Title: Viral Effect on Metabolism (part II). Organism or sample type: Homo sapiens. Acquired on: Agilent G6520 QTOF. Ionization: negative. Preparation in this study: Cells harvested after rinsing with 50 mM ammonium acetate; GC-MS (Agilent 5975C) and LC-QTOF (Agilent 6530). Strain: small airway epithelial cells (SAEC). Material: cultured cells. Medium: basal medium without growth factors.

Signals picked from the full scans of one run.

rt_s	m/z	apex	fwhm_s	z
771	414.253	1.8e3	121	-
771	444.246	1.6e3	41	-
771	609.357	1.3e3	21	-
771	404.235	1.3e3	4	-
771	565.318	1.2e3	35	-
772	450.306	1.6e3	56	-
772	174.956	1.5e3	27	-
772	583.347	1.4e3	27	-
772	381.187	1.2e3	40	-
773	196.994	1.5e3	37	-
773	462.273	1.3e3	6	-
773	621.352	1.3e3	25	-
773	140.940	1.2e3	31	-
773	199.170	1.2e3	92	-
774	461.284	3.2e3	85	-
774	514.298	3.1e3	80	-
774	495.275	1.6e3	20	-
774	485.264	1.2e3	8	-
775	304.170	2.1e3	108	-
775	531.291	1.5e3	17	-
775	530.307	1.2e3	12	-
775	263.047	1.2e3	13	-
775	496.272	1.2e3	23	-
776	513.290	2.2e3	20	-
776	230.991	1.9e3	82	-
776	477.323	1.3e3	16	-
776	445.269	1.2e3	4	-
776	530.299	1.2e3	36	-
777	603.346	1.5e3	43	-
778	325.020	2.1e3	78	-
778	220.064	1.8e3	12	-
778	271.082	1.7e3	20	-
779	180.995	2.0e3	49	-
779	165.022	1.6e3	41	-
779	263.106	1.3e3	25	-
780	435.285	2.8e3	80	1
780	345.090	1.8e3	26	-
780	501.270	1.4e3	46	-
780	194.003	1.4e3	8	-
780	248.053	1.3e3	8	-
